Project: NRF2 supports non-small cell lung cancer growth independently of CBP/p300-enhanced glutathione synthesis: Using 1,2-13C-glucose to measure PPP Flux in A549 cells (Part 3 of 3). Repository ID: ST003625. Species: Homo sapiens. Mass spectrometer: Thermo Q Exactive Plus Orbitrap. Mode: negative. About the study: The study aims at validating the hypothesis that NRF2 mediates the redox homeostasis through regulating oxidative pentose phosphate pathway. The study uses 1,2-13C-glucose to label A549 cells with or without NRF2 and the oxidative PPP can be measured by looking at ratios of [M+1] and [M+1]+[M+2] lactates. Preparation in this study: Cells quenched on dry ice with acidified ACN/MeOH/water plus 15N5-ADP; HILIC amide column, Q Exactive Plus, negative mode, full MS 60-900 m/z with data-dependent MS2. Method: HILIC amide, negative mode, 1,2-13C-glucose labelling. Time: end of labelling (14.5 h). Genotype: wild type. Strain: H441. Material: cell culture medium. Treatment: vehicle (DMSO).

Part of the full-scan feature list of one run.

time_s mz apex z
262 147.945 4.8e5 -
262 193.921 2.0e5 -
262 170.990 1.3e5 -
262 163.051 1.0e5 -
262 85.003 8.7e4 -
262 213.149 1.4e5 -
263 119.946 1.2e5 -
263 114.935 7.6e5 -
263 157.970 2.2e5 -
263 356.978 1.2e5 -
263 128.034 1.0e5 -
263 211.170 9.4e4 -
263 190.883 8.3e4 -
263 101.980 2.7e5 -
263 159.938 1.4e5 -
263 249.099 1.3e5 -
263 96.975 4.4e5 -
263 410.049 2.1e5 -
263 163.518 1.9e5 -
263 367.039 1.4e5 -
263 375.061 1.2e5 -
263 184.009 8.8e4 -
264 364.070 4.8e5 2
264 167.877 3.9e5 -
264 117.018 3.2e5 -
264 61.019 1.8e5 -
264 282.385 1.5e5 -
264 225.185 9.3e4 -
264 410.083 5.6e5 1
264 370.730 2.0e5 -
264 421.074 1.8e5 2
264 284.056 1.6e5 -
264 121.039 1.2e5 -
264 141.523 1.1e5 -
264 155.007 8.0e4 -
264 169.876 3.3e5 -
264 125.899 2.3e5 -
264 354.050 1.0e5 -
265 343.059 4.8e5 2
265 424.080 3.3e5 2
265 248.984 1.6e5 -
265 410.585 2.6e5 2
265 126.904 1.0e5 -
265 228.370 8.6e4 -
265 99.019 8.1e4 -
265 98.971 8.0e4 -
266 91.029 4.4e5 -
266 143.020 2.9e5 -
266 160.892 8.2e4 -
266 175.001 7.9e5 -
266 125.899 2.4e5 -
266 153.006 2.4e5 2
266 129.018 1.3e5 -
266 121.022 1.2e5 -
266 158.992 1.1e5 -
266 238.870 1.0e5 3
266 344.062 8.0e4 -
266 123.901 6.6e5 -
266 169.876 2.9e5 -
266 363.554 2.5e5 -
266 372.061 1.8e5 -
266 146.907 1.8e5 -
266 248.960 1.8e5 -
266 219.007 1.7e5 -
266 100.003 1.3e5 -
266 297.280 1.0e5 -
266 66.016 8.3e4 -
266 241.050 5.8e5 1
266 197.056 3.7e5 -
266 356.550 2.7e5 -
266 121.024 2.2e5 -
266 355.557 2.1e5 -
266 212.995 1.5e5 -
266 330.051 1.2e5 -
266 169.873 1.1e5 -
266 242.872 1.1e5 -
266 165.514 1.1e5 -
266 253.217 1.0e5 -
266 234.872 1.0e5 -
267 205.012 5.7e5 2
267 240.870 1.7e5 -
267 378.720 1.7e5 -
267 175.503 1.7e5 -
267 184.052 1.3e5 -
267 236.870 1.3e5 -
267 114.018 9.1e4 -
267 351.012 1.1e6 1
267 285.040 9.2e5 1
267 371.392 3.3e5 -
267 202.025 1.5e5 -
267 113.023 9.8e4 -
267 294.982 8.7e4 -
267 167.014 8.4e4 -
267 447.083 7.7e4 -
267 212.979 1.1e6 -
267 132.922 7.2e5 -
267 127.896 1.3e5 -
267 248.846 1.3e5 -
267 279.000 8.3e4 -
267 407.007 8.1e4 -
267 298.060 8.0e4 -
267 116.933 3.9e5 -
267 197.060 2.1e5 -
267 141.010 1.7e5 -
267 213.973 1.4e5 -
267 343.046 1.3e5 -
267 133.922 1.1e5 -
267 162.892 9.3e4 -
267 82.258 9.0e4 -
267 216.899 8.0e4 -
268 371.058 5.1e5 -
268 419.089 3.1e5 1
268 248.962 1.4e5 -
268 269.248 1.2e5 -
268 156.981 1.1e5 -
268 100.932 1.1e5 -
268 169.992 1.0e5 -
268 281.248 8.5e4 -
268 248.939 8.1e4 -
268 135.944 6.7e5 -
268 206.500 3.1e5 -
268 141.010 1.8e5 -
268 386.544 1.1e5 -
268 216.992 8.3e4 -
268 197.117 7.8e4 -
269 557.593 9.9e4 -
269 310.036 2.4e5 -
269 364.057 1.4e5 -
269 99.019 1.0e5 -
269 155.063 7.9e4 -
269 278.293 7.8e4 -
269 129.026 7.7e4 -
269 169.876 3.3e5 -
269 249.100 1.4e5 -
269 164.018 1.3e5 -
269 347.735 1.0e5 -
269 142.070 7.9e4 -
269 378.386 1.9e5 -
269 141.070 1.8e5 -
269 174.992 1.8e5 -
269 320.572 1.4e5 2
269 418.077 1.3e5 -
269 116.968 1.2e5 -
269 121.039 9.6e4 -
269 731.135 9.4e4 -
269 321.064 8.8e4 -
270 228.042 9.2e4 -
270 88.987 4.0e5 -
270 276.582 1.1e5 -
270 375.553 1.1e6 2
270 116.933 3.3e5 -
270 116.923 1.2e5 -
270 237.871 1.2e5 -
270 122.023 7.7e4 -
270 342.567 2.6e5 -
271 155.007 8.7e4 -
271 356.058 8.0e4 -
271 125.899 2.8e5 -
271 143.914 1.3e5 -
271 130.929 7.8e4 -
271 242.705 4.0e5 3
271 116.933 3.6e5 -
271 371.727 2.2e5 -
271 248.986 1.9e5 -
271 376.556 1.2e5 -
271 346.260 9.5e4 -
271 100.932 9.2e4 -
271 504.759 9.1e4 -
271 116.971 8.3e4 -
271 122.032 8.0e4 -
271 169.876 2.9e5 -
271 730.131 1.6e5 -
271 544.101 1.5e5 -
271 197.154 8.3e4 -
272 166.022 2.3e5 -
272 339.904 1.8e5 -
272 141.021 1.4e5 -
272 95.980 1.0e5 -
272 401.078 9.6e4 -
272 433.067 9.0e4 -
272 115.919 2.3e5 -
272 414.409 8.7e4 -
272 378.317 8.4e4 -
272 178.842 8.1e4 -
272 217.106 7.9e4 -
272 361.020 1.8e5 -
272 328.070 1.2e5 -
272 234.958 8.4e4 -
272 343.069 8.2e4 -
273 557.091 1.4e5 -
273 369.726 1.4e5 -
273 123.055 1.3e5 -
273 158.988 8.3e4 -
273 184.009 8.2e4 -
273 99.924 2.1e5 -
273 364.046 4.0e5 -
273 362.733 2.5e5 -
273 416.413 2.3e5 -
273 130.991 1.9e5 -
273 141.010 1.3e5 -
273 248.846 1.2e5 -
273 372.068 1.2e5 -
273 330.051 8.2e4 -
273 144.065 7.7e4 -
273 417.072 4.3e5 -
273 376.406 2.8e5 3
273 383.881 1.5e5 -
273 180.006 1.4e5 -
273 116.886 1.4e5 -
274 381.734 2.2e5 -
274 265.043 9.6e4 -
274 125.042 6.7e5 -
274 363.067 1.3e5 -
274 237.030 9.5e4 -
274 171.873 1.3e5 -
274 116.923 1.2e5 -
274 137.034 1.0e5 -
274 565.113 9.0e4 -
274 282.958 7.7e4 -
274 584.598 7.7e4 -
274 125.899 2.2e5 -
274 364.549 1.8e5 -
274 416.747 1.5e5 -
274 249.099 1.1e5 -
274 411.086 8.6e4 -
275 573.104 1.6e5 -
275 116.968 1.4e5 -
275 141.070 1.3e5 -
275 276.941 1.1e5 -
275 120.522 5.6e5 -
275 407.081 2.3e5 -
275 383.733 8.4e4 -
275 178.972 2.4e5 -
275 154.994 1.3e5 -
275 370.730 1.2e5 -
275 611.125 1.1e5 -
275 407.750 9.5e4 -
275 116.933 3.3e5 -
276 116.923 1.2e5 -
276 132.922 6.4e5 -
276 362.398 3.3e5 -
276 143.020 1.0e5 -
276 544.603 1.0e5 -
276 121.039 1.1e5 -
276 183.138 1.1e5 -
276 155.070 9.1e4 -
276 625.123 8.8e4 -
277 116.933 3.8e5 -
277 169.876 2.7e5 -
277 143.020 1.1e5 -
277 116.924 1.1e5 -
277 370.060 8.6e4 -
277 346.260 8.6e4 -
277 199.987 8.2e4 -
277 125.899 2.2e5 -
277 407.416 1.7e5 -
277 242.361 1.3e5 -
277 573.606 1.3e5 -
277 155.007 9.7e4 -
277 414.743 8.6e4 -
278 611.627 7.8e4 -
278 125.898 2.3e5 -
278 362.070 9.7e4 -
278 141.021 9.4e4 -
278 155.063 8.7e4 -
279 237.699 1.5e5 -
279 372.062 9.0e4 -
279 214.041 8.7e4 -
279 103.002 1.6e5 -
279 576.596 1.1e5 -
279 250.361 1.1e6 3
279 377.403 3.0e5 -
279 321.064 2.4e5 -
279 237.951 2.4e5 -
279 387.036 1.8e5 -
279 368.058 1.8e5 -
279 269.026 1.7e5 -
279 277.576 1.5e5 -
279 255.685 1.3e5 -
279 68.013 1.1e5 -
279 218.998 1.1e5 -
279 137.026 1.0e5 -
279 267.030 8.6e4 -
279 229.694 7.8e4 -
280 228.370 6.5e5 3
280 244.357 3.3e5 3
280 566.106 2.8e5 -
280 384.032 1.8e5 -
280 245.036 1.4e5 -
280 184.714 1.4e5 -
280 222.366 1.3e5 -
280 428.837 1.2e5 -
280 109.039 1.1e5 -
280 237.030 6.8e5 3
280 209.040 1.6e5 -
280 174.933 1.3e5 -
280 116.923 1.2e5 -
280 105.018 8.4e4 -
280 384.061 3.6e5 3
280 377.049 1.9e5 -
280 347.043 1.0e5 -
280 269.360 9.6e4 -
280 165.050 8.5e4 -
280 276.342 8.2e4 -
280 135.944 8.1e5 -
280 121.028 6.6e5 -
280 274.880 2.7e5 -
280 277.074 2.7e5 -
280 295.018 1.9e5 3
280 282.298 1.5e5 -
280 731.115 1.4e5 -
280 387.537 1.1e5 -
281 565.605 4.5e5 1
281 184.380 3.1e5 -
281 213.706 2.3e5 -
281 248.846 1.0e5 -
281 255.079 1.3e5 -
281 189.040 1.2e5 -
281 94.979 1.2e6 -
281 356.049 4.4e5 1
281 61.019 2.1e5 -
281 381.881 1.4e5 -
281 368.560 1.2e5 -
282 72.992 1.9e5 -
282 112.014 8.5e4 -
282 377.737 1.0e5 -
282 199.043 1.4e5 -
282 371.727 1.1e5 -
282 312.023 1.0e5 -
282 121.039 9.9e4 -
282 127.075 7.9e4 -
282 346.260 9.4e4 -
282 141.070 9.1e4 -
282 229.039 9.1e4 -
282 99.019 8.5e4 -
283 60.031 1.7e5 -
283 116.968 1.5e5 -
283 384.730 1.1e5 -
283 249.099 1.0e5 -
283 155.063 9.8e4 -
283 373.061 9.8e4 -
283 134.893 3.5e5 -
283 61.019 1.8e5 -
283 248.037 7.8e4 -
283 116.933 4.4e5 -
283 116.923 1.6e5 -
283 362.071 9.5e4 -
283 202.025 8.3e4 -
284 114.933 9.6e5 -
284 196.902 4.4e5 -
284 125.899 2.8e5 -
284 372.559 2.4e5 -
284 118.932 1.8e5 -
284 334.938 1.1e5 -
284 134.046 5.3e5 -
284 505.087 1.0e5 -
284 91.030 8.6e4 -
284 169.122 8.4e4 -
284 311.020 4.6e5 -
285 174.946 5.0e5 -
285 321.566 8.2e4 -
285 505.756 8.1e4 -
285 112.954 7.3e5 -
285 125.899 2.1e5 -
285 121.040 1.3e5 -
285 384.031 9.3e4 -
285 141.022 8.9e4 -
285 135.944 9.4e5 -
285 197.902 9.4e4 -
285 178.842 8.8e4 -
285 217.011 2.2e5 -
285 363.067 1.0e5 -
286 95.951 8.0e5 -
286 370.730 1.1e5 -
286 407.750 8.3e4 -
286 378.563 1.4e5 -
286 293.536 9.2e4 -
286 362.071 9.1e4 -
286 169.873 8.8e4 -
286 161.913 1.3e5 -
286 169.992 8.7e4 -
286 424.080 1.1e5 -
286 246.936 8.4e4 -
286 110.023 7.7e4 -
287 135.944 9.1e5 -
287 78.958 5.1e5 -
287 116.886 1.5e5 -
287 248.846 9.9e4 -
287 252.924 8.1e4 -
287 216.992 7.9e4 -
287 125.899 2.2e5 -
287 116.923 1.2e5 -
287 199.097 7.8e4 -
287 194.817 7.8e4 -
287 376.390 1.6e5 -
287 382.400 1.4e5 -
287 116.923 1.4e5 -
287 184.937 1.4e5 -
288 136.891 1.2e5 -
288 124.990 1.0e5 -
